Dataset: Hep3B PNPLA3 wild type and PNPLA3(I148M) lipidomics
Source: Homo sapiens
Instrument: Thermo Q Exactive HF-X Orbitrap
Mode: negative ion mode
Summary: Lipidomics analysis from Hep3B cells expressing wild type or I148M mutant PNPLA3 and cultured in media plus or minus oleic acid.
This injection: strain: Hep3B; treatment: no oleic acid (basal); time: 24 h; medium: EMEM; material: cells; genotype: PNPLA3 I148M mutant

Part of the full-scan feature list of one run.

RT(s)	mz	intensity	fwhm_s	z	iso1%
1040	973.6711	8.5e4	14	1	75
1040	795.6355	7.6e4	11	-	-
1040	945.7281	6.2e4	11	-	-
1040	658.4777	5.2e4	22	-	-
1040	860.1428	5.0e4	13	-	-
1040	806.5874	4.3e4	16	-	-
1040	214.9226	4.2e4	14	-	-
1041	1063.6540	2.2e5	16	1	74
1041	1059.8894	1.7e5	7	1	84
1041	896.6759	1.7e5	21	-	-
1041	989.6502	1.6e5	15	1	62
1041	1131.6407	1.4e5	17	1	47
1041	1001.8409	1.2e5	7	1	53
1041	1057.6367	9.7e4	18	-	-
1041	964.7008	6.9e4	14	1	56
1041	214.4636	5.8e4	8	-	-
1041	985.6366	5.3e4	9	-	-
1041	867.0834	4.5e4	16	-	-
1041	462.3227	4.3e4	25	-	-
1041	960.7437	4.2e4	4	-	-
1041	852.3937	4.2e4	15	-	-
1041	214.9284	3.9e4	13	-	-
1041	991.9013	1.9e5	6	1	61
1041	1029.8691	1.1e5	13	1	37
1041	1125.8495	8.6e4	6	1	96
1041	911.7055	7.6e4	13	1	55
1041	860.7914	6.6e4	11	-	-
1041	1012.6474	4.8e4	17	-	-
1041	1261.5953	4.6e4	16	-	-
1041	1109.6463	4.5e4	8	-	-
1041	1079.6290	3.9e4	15	1	104
1042	780.6345	3.3e5	5	1	32
1042	712.6462	2.9e5	5	1	42
1042	849.6618	1.5e5	16	-	-
1042	943.6521	8.8e4	15	-	-
1042	917.6499	7.2e4	13	-	-
1042	242.9945	5.0e4	30	-	-
1042	859.2164	4.7e4	13	-	-
1042	946.7327	4.7e4	13	-	-
1042	922.6899	4.6e4	24	-	-
1042	211.0971	4.5e4	17	-	-
1042	1200.6311	4.2e4	17	-	-
1042	1194.6135	3.9e4	21	-	-
1043	1208.8246	3.1e5	6	1	65
1043	267.0099	5.2e4	56	-	-
1043	629.4432	4.4e4	35	1	53
1044	664.6248	2.3e5	6	1	46
1044	732.6128	1.2e5	5	1	51
1044	897.6800	1.1e5	20	-	-
1045	634.6143	3.0e5	8	1	40
1045	876.6843	4.9e4	12	-	-
1045	714.5411	4.1e4	12	-	-
1045	372.9015	3.9e4	29	-	-
1046	510.4973	1.1e5	82	-	-
1047	697.6101	2.9e5	8	1	47
1047	710.6285	1.7e5	5	1	46
1047	778.6151	1.5e5	5	1	55
1047	668.6206	1.5e5	5	1	42
1047	812.5854	4.4e4	40	-	-
1048	794.5975	1.5e5	7	1	70
1048	607.6035	4.8e4	40	-	-
1048	894.6200	4.5e4	5	-	-
1049	426.4035	4.4e4	26	-	-
1050	1378.1072	1.4e5	7	1	113
1050	1290.1534	6.2e4	5	1	74
1050	1300.0911	4.8e4	4	1	85
1051	662.6096	9.4e4	4	-	-
1051	764.6042	6.0e4	7	-	-
1052	862.6542	9.6e4	24	1	72
1053	870.7041	3.1e5	7	1	61
1054	938.6881	1.1e5	15	1	65
1054	203.9406	4.7e4	77	-	-
1056	678.6406	3.1e5	5	1	53
1057	1046.7730	4.5e4	6	1	70
1058	696.6081	6.7e4	5	-	-
1058	852.6491	3.1e5	7	1	49
1058	723.6266	6.2e4	5	1	32
1058	348.9541	5.0e4	22	-	-
1059	814.6354	1.0e5	8	1	66
1059	758.6076	5.3e4	6	-	-
1060	784.6228	1.3e5	7	1	52
1061	710.6219	1.5e5	6	1	57
1061	900.7154	1.0e5	5	1	52
1061	737.6417	8.9e4	6	1	49
1061	834.6289	8.1e4	8	1	68
1061	674.6453	4.6e4	5	-	-
1063	720.6133	2.7e5	5	1	47
1063	1085.7792	8.2e4	9	1	82
1063	642.5963	4.1e4	4	-	-
1063	766.6022	4.0e4	4	-	-
1064	763.6304	2.0e5	5	-	-
1064	866.6647	1.4e5	32	1	64
1064	684.6070	1.0e5	4	-	-
1064	959.7319	4.8e4	7	1	78
1065	864.6500	6.2e4	7	1	47
1066	682.6362	2.0e5	6	1	49
1066	985.7482	1.8e5	11	1	71
1066	750.6239	1.8e5	6	1	49
1066	840.6211	3.8e4	17	-	-
1067	1079.7521	4.0e4	6	1	63
1068	1011.7640	3.5e5	10	1	73
1069	1037.7794	2.3e5	9	1	62
1069	786.6383	7.7e4	8	1	70
1069	742.6317	4.4e4	44	-	-
1071	845.5998	3.9e4	21	-	-
1072	878.6644	6.4e4	5	-	-
1072	218.8776	5.4e4	82	-	-
1072	1367.9006	4.2e4	8	-	-
1073	595.5675	7.6e4	7	-	-
1073	792.6173	6.3e4	6	-	-
1073	741.5694	6.2e4	8	-	-
1073	312.1720	6.0e4	23	-	-
1073	941.6967	5.4e4	13	-	-
1073	747.6315	2.9e5	4	1	36
1073	1344.2706	2.7e5	4	1	58
1073	1334.2438	1.9e5	5	1	90
1073	780.6721	1.5e5	5	-	-
1073	854.6643	9.3e4	6	1	49
1073	700.0014	7.8e4	5	-	-
1073	689.3333	7.5e4	5	-	-
1073	280.9830	6.9e4	12	-	-
1073	481.3325	6.7e4	6	-	-
1073	668.6133	6.6e4	5	-	-
1073	806.6196	6.4e4	6	-	-
1073	334.9974	6.1e4	7	-	-
1073	656.8858	6.0e4	25	-	-
1073	317.9658	5.2e4	7	-	-
1073	619.4803	5.0e4	8	-	-
1073	302.8276	4.4e4	6	-	-
1073	468.8965	4.1e4	23	-	-
1074	214.4608	1.7e5	7	-	-
1074	452.9227	1.5e5	52	-	-
1074	781.6770	1.5e5	5	-	-
1074	204.9399	1.4e5	138	-	-
1074	446.9056	1.2e5	7	-	-
1074	203.0596	9.7e4	7	-	-
1074	344.9791	7.6e4	12	-	-
1074	514.8931	7.5e4	41	-	-
1074	582.8810	6.8e4	9	-	-
1074	567.5362	6.7e4	49	-	-
1074	498.1533	6.4e4	7	-	-
1074	538.9602	5.8e4	6	-	-
1074	549.5252	5.2e4	13	-	-
1074	326.1876	4.2e4	40	-	-
1074	604.8719	4.1e4	11	-	-
1074	728.5580	4.1e4	5	-	-
1075	952.7080	1.4e5	5	1	50
1075	214.4581	1.2e5	9	-	-
1075	852.6502	8.3e4	6	-	-
1075	588.8976	7.9e4	28	-	-
1075	777.5487	6.3e4	7	-	-
1075	666.5099	5.4e4	16	-	-
1075	536.8843	4.5e4	10	-	-
1076	1393.9168	1.2e5	7	1	81
1076	234.9292	9.1e4	153	-	-
1076	776.5456	6.5e4	20	-	-
1077	873.7077	3.2e5	19	1	64
1077	524.5129	9.2e4	83	-	-
1078	719.5866	9.0e4	100	1	55
1083	843.5927	1.9e5	68	1	64
1083	748.6172	4.1e4	37	-	-
1083	1444.9354	4.9e4	9	-	-
1084	896.6359	7.8e4	8	1	53
1085	720.6518	3.4e5	5	1	58
1085	788.6395	2.8e5	6	1	49
1086	710.6216	5.1e4	4	-	-
1086	815.5625	3.9e4	68	-	-
1087	1343.9017	2.1e5	10	1	81
1087	708.6521	1.7e5	7	-	-
1087	776.6396	1.1e5	7	-	-
1087	1039.9028	4.7e4	6	1	72
1090	734.6302	5.4e4	5	-	-
1091	696.6517	3.4e5	6	1	50
1091	764.6398	2.6e5	5	1	47
1091	666.6410	1.1e5	6	1	39
1091	1470.9522	6.4e4	8	-	-
1091	686.6223	4.9e4	5	-	-
1092	878.6651	8.6e4	6	1	56
1092	1459.8869	4.0e4	9	1	93
1093	1391.8995	1.2e5	9	1	82
1093	684.4565	7.3e4	7	2	69
1094	1420.9358	1.4e5	21	-	-
1095	816.6506	4.0e4	8	-	-
1098	697.4639	1.1e5	7	2	63
1098	1485.9014	7.7e4	8	1	101
1098	823.6277	4.8e4	11	-	-
1099	1417.9152	2.5e5	8	1	96
1099	1446.9515	2.3e5	11	-	-
1099	1553.8881	4.6e4	9	1	95
1100	698.6232	1.1e5	5	1	47
1100	822.6295	5.5e4	5	-	-
1100	662.6466	5.2e4	5	-	-
1100	692.6570	4.0e4	8	-	-
1101	736.5852	1.2e5	131	-	-
1101	721.5876	4.3e4	53	-	-
1101	1467.9300	4.2e4	7	1	87
1102	1357.9165	5.5e4	9	-	-
1103	1445.9454	2.3e5	15	-	-
1103	696.6519	2.2e5	5	1	57
1103	764.6402	1.2e5	5	1	44
